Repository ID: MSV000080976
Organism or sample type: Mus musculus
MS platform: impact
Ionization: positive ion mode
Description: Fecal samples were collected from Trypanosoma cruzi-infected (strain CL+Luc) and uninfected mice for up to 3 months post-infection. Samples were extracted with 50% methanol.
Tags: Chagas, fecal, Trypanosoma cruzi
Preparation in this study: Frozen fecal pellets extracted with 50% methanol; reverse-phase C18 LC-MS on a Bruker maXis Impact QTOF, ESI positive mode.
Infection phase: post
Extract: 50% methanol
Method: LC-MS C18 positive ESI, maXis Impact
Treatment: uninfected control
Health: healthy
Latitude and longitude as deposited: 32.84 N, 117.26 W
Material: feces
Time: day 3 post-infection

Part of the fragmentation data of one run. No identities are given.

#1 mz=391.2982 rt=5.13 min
strong (>30%): 355.266 159.121 161.136 147.121 135.121 337.255 145.106
medium (5-30%): 133.106 353.249 199.152 173.137 356.268 213.167 335.240 157.105 95.091 131.089 195.142 185.136 121.105 119.090 107.090

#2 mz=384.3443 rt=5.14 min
strong (>30%): 348.293 365.318 349.296
medium (5-30%): 366.321 72.087 330.281 133.105 95.090 109.106
weak (<5%): 105.075 81.076 135.122 231.213 119.091 161.136 121.105 147.121 350.298 278.253

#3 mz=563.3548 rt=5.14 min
strong (>30%): 438.324 126.026 439.328
medium (5-30%): 277.220 437.341 561.336 121.105 135.121 85.034 384.221 278.221 379.249 144.107 162.117 402.234 107.091 133.105 149.137 241.200 361.238 225.164 95.091

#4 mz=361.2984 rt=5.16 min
strong (>30%): 324.293 341.320
medium (5-30%): 325.297 95.091 306.279 344.261 72.087 342.321 81.076 161.100 147.086 151.079 175.078 123.122 129.075 163.077 109.105 135.085
weak (<5%): 359.331 273.188 143.089 175.116

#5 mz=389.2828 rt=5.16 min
strong (>30%): 353.251 159.121 355.263 335.238 133.105 147.122 145.105 157.106 161.135 199.152 135.121 211.151 371.262 109.107 213.168 185.137 121.106 227.148 107.091 337.256
medium (5-30%): 193.128 197.136

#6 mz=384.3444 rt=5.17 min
strong (>30%): 348.292 365.317 349.297
medium (5-30%): 366.321 72.087 330.283 91.060 109.106 161.137 95.091 147.123 119.091 145.105 135.122 350.301 133.107 149.136
weak (<5%): 81.077 107.089 98.065 96.093 93.075

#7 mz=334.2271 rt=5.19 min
strong (>30%): 142.031
medium (5-30%): 81.076 137.137 95.090
weak (<5%): 145.108 209.134 258.119 220.119 105.074 328.166 133.107

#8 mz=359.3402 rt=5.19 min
strong (>30%): 324.292 341.319
medium (5-30%): 325.294 72.087 135.120 119.090 342.320 109.106 95.090 306.283 147.121 133.107 121.107 159.120 161.138 147.084 123.125 81.076 93.075 171.121 105.076 149.139

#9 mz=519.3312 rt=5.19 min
strong (>30%): 447.295
medium (5-30%): 448.299 328.206 215.121 197.131 227.157
weak (<5%): 197.113 310.184 200.146 449.302 171.096 199.090

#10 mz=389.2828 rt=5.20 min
strong (>30%): 355.266 159.121
medium (5-30%): 133.106 145.106 161.137 147.121 199.152 173.137 337.255 373.276 105.074 135.121 213.167 356.270 107.090 121.105 195.142 185.137 353.249 157.106 131.090 119.090

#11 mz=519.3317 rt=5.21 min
strong (>30%): 447.295
medium (5-30%): 448.298
weak (<5%): 449.300

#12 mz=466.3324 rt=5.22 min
strong (>30%): 447.244 305.214 123.049 355.265
medium (5-30%): 429.233 448.246 85.034 446.282 159.121 437.277 277.218 144.106 407.243 356.270 373.277 306.221 446.785 147.120 430.236 463.239 445.231 145.106

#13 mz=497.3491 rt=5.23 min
strong (>30%): 131.075
medium (5-30%): 103.081 447.245 465.254 456.782 466.320 132.080 495.273 464.283
weak (<5%): 462.270 117.096 305.214 355.272 495.132 448.246 175.138 145.109 133.106 147.121 466.260 149.100 144.106

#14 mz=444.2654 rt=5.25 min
strong (>30%): 138.096 251.179
medium (5-30%): 122.064 207.153 140.111 139.098 252.181 235.148 124.080 279.174
weak (<5%): 120.085 400.223 94.070

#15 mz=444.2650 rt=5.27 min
strong (>30%): 138.096 251.178
medium (5-30%): 122.065 207.152 140.111 139.099 279.173 252.179 124.081 235.147
weak (<5%): 400.225 213.169 94.070 253.194 233.166 187.152 147.123 208.158 121.106 120.084

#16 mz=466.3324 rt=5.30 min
strong (>30%): 123.049 305.214 85.034 277.219
medium (5-30%): 407.245 306.218 144.106 163.080 124.051 408.251 447.245 278.222 149.064 137.064 147.121 145.106 159.121
weak (<5%): 323.226 337.225 177.130 287.202 131.090

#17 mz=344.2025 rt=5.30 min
strong (>30%): 239.150 222.189
medium (5-30%): 139.025 240.152 155.148 223.175 240.198 284.173 95.092
weak (<5%): 81.076 171.123 258.156

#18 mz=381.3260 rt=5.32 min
strong (>30%): 363.303 346.277 151.080 163.080 275.203 292.231
medium (5-30%): 364.307 347.283 257.193 165.095 149.101 175.115 247.207 135.085 147.085 276.204 145.104 72.087 177.095 131.090 147.122 293.236

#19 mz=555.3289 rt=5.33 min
strong (>30%): 189.168 130.055 144.106 333.208 119.090 85.035 164.042 133.106 122.032
medium (5-30%): 130.092 105.075 190.172 394.298 426.272 160.047 243.149 147.122 203.182 392.282 334.211 231.179 91.061

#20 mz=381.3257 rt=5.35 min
strong (>30%): 363.303 346.277 151.080 163.079 275.204 292.232
medium (5-30%): 135.085 247.210 364.307 347.280 175.116 149.100 257.194 165.095 147.084 177.095 164.080 123.086 72.087 276.205 229.200 348.291

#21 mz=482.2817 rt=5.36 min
strong (>30%): 289.194 176.111 335.192 353.202 188.148 158.100
medium (5-30%): 290.197 245.168 169.138 317.185 86.102 160.080 279.174 177.113 336.194 331.085 335.241 189.151 132.086 354.206 120.085 160.117

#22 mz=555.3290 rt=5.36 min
strong (>30%): 333.209 130.055 85.034 144.107 189.168
medium (5-30%): 133.107 119.090 130.088 203.182 334.212 122.031 91.059 164.040 163.154 183.070 553.349 166.090 135.120 162.028 426.273 392.275 93.076

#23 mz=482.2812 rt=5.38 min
strong (>30%): 176.111 289.195 335.192 158.101 188.148 353.202
medium (5-30%): 169.137 86.101 245.169 290.198 317.185 160.079 241.159 132.085 120.086 177.113 279.176 336.196 162.117 354.206 126.133 203.121

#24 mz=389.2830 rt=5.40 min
strong (>30%): 353.251 335.241 147.121 159.122 135.121 371.261 157.106 175.116
medium (5-30%): 145.105 107.090 133.105 197.136 354.254 211.151 177.132 143.090 171.121 131.090 105.075 161.136 173.136 351.311

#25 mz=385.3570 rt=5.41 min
strong (>30%): 350.308 367.335
medium (5-30%): 351.311 368.336 121.106 353.251 72.086 135.122 332.297 147.122 95.091 159.120
weak (<5%): 107.091 149.137 109.105 119.091 371.260 133.105 233.228 145.107 131.090 93.075

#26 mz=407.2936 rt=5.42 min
strong (>30%): 353.250 335.240 159.121
medium (5-30%): 371.260 147.121 211.153 354.253 157.106 135.121 133.105 177.130 336.244 107.090 131.090 389.268 197.138 173.137 119.090 195.141 171.120 239.184 145.105

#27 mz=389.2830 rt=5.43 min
strong (>30%): 353.250 159.121 147.121 157.105 135.121 145.106 133.106 335.240 161.137 355.265 371.261 105.075 131.091 121.105 185.136
medium (5-30%): 213.167 107.090 95.091 119.090 197.137 175.115 173.136

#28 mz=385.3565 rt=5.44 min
strong (>30%): 383.243 350.309
medium (5-30%): 367.332 351.312
weak (<5%): 72.086 368.332 107.091

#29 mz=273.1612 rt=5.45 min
strong (>30%): 256.266 106.091
medium (5-30%): 88.081 257.271 230.251 102.097 70.073 107.090 159.124 105.076 133.105 212.243
weak (<5%): 119.085 89.084 232.128 169.073 256.217

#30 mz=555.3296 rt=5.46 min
strong (>30%): 333.209 85.034 130.091 144.106
medium (5-30%): 189.168 183.069 122.031 274.115 203.183 133.106 334.212 119.090 231.177 243.152 164.043 394.299 378.265 105.074 147.122 213.166 426.269 157.055

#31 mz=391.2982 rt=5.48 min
strong (>30%): 355.265 213.168 159.120 147.122
medium (5-30%): 133.105 161.138 119.090 145.106 135.120 356.271 199.152 121.105 245.154 105.074 193.125 353.246 149.136 93.074 131.088 157.106 207.141 171.121

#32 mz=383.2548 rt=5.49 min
strong (>30%): 346.277 363.304 350.309 126.096
medium (5-30%): 381.312 151.080 72.086 318.280 109.107 347.279 163.079 366.303 364.301 159.121 131.090 367.333 365.320 81.076 95.089 147.120 110.101 145.104

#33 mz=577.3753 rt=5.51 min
strong (>30%): 505.336
medium (5-30%): 506.339 289.194
weak (<5%): 507.345 317.190 263.141

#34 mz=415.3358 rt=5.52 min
strong (>30%): 397.312 145.107 159.121 213.169
medium (5-30%): 398.313 255.213 227.184 147.123 199.151 157.107 121.105 171.119 413.303 133.103 131.091 289.222 119.091 109.106 107.090 241.196 135.121 201.169

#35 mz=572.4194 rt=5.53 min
strong (>30%): 131.075 505.337
medium (5-30%): 103.080 189.117 175.138 132.076 117.094
weak (<5%): 247.156 471.280 492.334 489.289

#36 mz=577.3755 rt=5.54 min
strong (>30%): 505.336
medium (5-30%): 506.339
weak (<5%): 507.345

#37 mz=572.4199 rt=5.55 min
strong (>30%): 131.075 505.335
medium (5-30%): 103.080 189.114 132.079 117.095
weak (<5%): 471.274 247.157 492.338 175.135

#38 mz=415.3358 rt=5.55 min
strong (>30%): 397.313 145.106 147.120 159.122
medium (5-30%): 216.112 199.153 398.315 161.136 213.166 227.185 395.298 95.091 133.107 157.105 109.107 85.035 131.091 119.091 173.136 107.091 255.211 146.109

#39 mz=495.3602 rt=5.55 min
strong (>30%): 255.174 477.336
medium (5-30%): 183.190 128.075 432.313 331.230 256.176 492.337 334.239 130.090 320.222 493.336 128.113 84.086 123.049 210.154 478.338 163.080 449.340 166.164 192.144 450.341

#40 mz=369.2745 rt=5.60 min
strong (>30%): 367.250 334.313 145.106 183.123 159.123 119.091 121.104
medium (5-30%): 351.329 355.267 133.105 93.074 81.075 213.164 209.137 91.060 170.107 229.172 350.307

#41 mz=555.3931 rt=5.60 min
strong (>30%): 131.076 455.316
medium (5-30%): 335.225 103.080 130.056 130.091 553.349 144.106 164.041 277.094 93.074 121.107 191.186 85.033 456.321 162.026 137.064 117.095 122.033 336.228 149.138 553.244

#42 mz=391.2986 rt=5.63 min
strong (>30%): 215.183 327.271 355.266 309.261 147.121
medium (5-30%): 337.257 201.167 107.090 161.137 145.105 373.276 213.167 328.275 133.106 121.106 199.152 216.187 356.269 119.090 159.121 261.188 225.169

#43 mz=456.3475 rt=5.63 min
strong (>30%): 85.034 277.219 135.121 121.106 144.106 379.252 361.239 351.254
medium (5-30%): 147.121 278.223 95.090 259.210 161.138 149.136 249.225 107.090 133.106 165.132 449.257 175.152 145.105 159.122

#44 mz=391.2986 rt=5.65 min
strong (>30%): 215.183 327.271 355.265 147.121 309.259 161.136 201.167
medium (5-30%): 159.121 337.255 107.090 133.106 145.106 213.167 328.275 199.153 119.090 121.105 373.276 149.138 187.152 216.187 173.135

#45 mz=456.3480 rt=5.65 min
strong (>30%): 85.034 277.220 135.122 121.107 144.106 351.253
medium (5-30%): 361.240 259.209 379.250 147.122 149.137 278.220 161.136 95.091 145.106 109.106 137.101 133.106 93.075 165.132 119.090 149.101

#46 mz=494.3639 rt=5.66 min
strong (>30%): 333.245 123.049 85.034
medium (5-30%): 435.276 334.247 305.250 144.108 149.102 163.080 306.255 465.254 124.051 491.339 165.097 436.274 203.148 492.336
weak (<5%): 301.159 147.122 333.187 149.063 159.121

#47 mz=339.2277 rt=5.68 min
strong (>30%): 228.050
medium (5-30%): 264.022 282.035 229.056 204.001 157.104 337.237 159.123 220.033 123.121 119.090 161.136 222.013

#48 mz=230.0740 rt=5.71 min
strong (>30%): 202.035 169.057 158.064
medium (5-30%): 174.041 130.033 215.044 197.086 202.072 170.062 168.084 196.076 184.079 115.058 140.055 167.076 203.040 147.028 182.065 156.082 186.035
weak (<5%): 130.073 159.029

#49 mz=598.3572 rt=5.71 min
strong (>30%): 162.059 208.063 190.053
medium (5-30%): 146.064 337.254 355.267 163.062 209.067 462.268 191.057
weak (<5%): 457.255

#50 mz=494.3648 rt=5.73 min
strong (>30%): 333.245 123.048 85.034
medium (5-30%): 334.248 305.250 435.277 144.106 165.095 436.281 124.052 306.257 137.064
weak (<5%): 163.081 149.065 95.090 351.255 111.049

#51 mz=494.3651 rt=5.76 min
strong (>30%): 333.245 123.049 85.034
medium (5-30%): 334.249 305.249 165.096 435.275 144.107 124.052 436.279 149.100 163.081
weak (<5%): 335.251 333.198 137.065 135.122 123.122 351.255 149.136 191.113 315.235 111.049

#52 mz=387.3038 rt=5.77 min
strong (>30%): 369.281 159.121 161.138 147.121 133.105 135.121 199.152 185.136 213.167 177.131 145.106 149.137 355.264
medium (5-30%): 370.286 173.137 337.255 119.090 131.090 227.184 187.152 107.091 121.106

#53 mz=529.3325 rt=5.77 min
strong (>30%): 527.301 195.104
medium (5-30%): 511.306 527.233 509.282 165.096 282.038 313.159 384.261 173.132 329.172 526.287 513.358 119.090 191.115 159.119 322.177 171.117
weak (<5%): 369.286 512.317 185.140 407.112

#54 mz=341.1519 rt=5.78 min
strong (>30%): 165.022
medium (5-30%): 183.033 285.081 85.033 123.012
weak (<5%): 282.036 147.048

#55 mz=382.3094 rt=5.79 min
strong (>30%): 85.034 144.106 109.106 123.121
medium (5-30%): 255.163 147.121 153.132 69.076 121.105 177.169 95.090 282.032 133.106 267.162 203.184 241.147 135.119 165.131 151.116 86.038 145.110 179.182

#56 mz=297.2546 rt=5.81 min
strong (>30%): 95.091 109.105 81.075 121.106 93.075 107.089 79.060 135.121 133.105 105.076
medium (5-30%): 123.121 279.235 91.060 261.225 119.092 97.069 147.123 149.136 131.090 151.116 159.122 161.139

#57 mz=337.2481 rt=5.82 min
strong (>30%): 335.221
medium (5-30%): 321.261 282.034 136.057 135.121 147.119 283.063 107.090

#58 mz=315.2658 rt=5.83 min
strong (>30%): 95.090 109.106 81.075 135.121 121.106 93.075 107.091 123.121 261.224 133.105
medium (5-30%): 279.236 147.121 161.137 119.090 79.060 149.136 67.061 145.105 131.090 159.121 173.125 155.111

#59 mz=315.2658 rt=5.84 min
strong (>30%): 95.091 109.106 81.076 121.106 93.075 107.091 123.120
medium (5-30%): 133.105 161.136 135.121 119.089 147.121 145.105 149.136 261.224 279.235 67.060 79.060 97.069 131.088 91.059 105.075

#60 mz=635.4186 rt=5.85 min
strong (>30%): 563.377 564.382
weak (<5%): 565.380 337.239

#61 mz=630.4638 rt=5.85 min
strong (>30%): 131.075 563.378
medium (5-30%): 103.080 189.116 132.078 117.096
weak (<5%): 175.138 247.157

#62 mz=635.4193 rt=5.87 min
strong (>30%): 563.378
medium (5-30%): 564.381 565.390

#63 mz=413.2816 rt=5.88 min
strong (>30%): 357.282 355.266 392.754 159.121 147.121 411.221 149.138 401.754 135.121 121.106 133.105 401.256 356.271 309.263 215.181 119.091 163.153 145.107 392.249 161.137 107.091 173.139
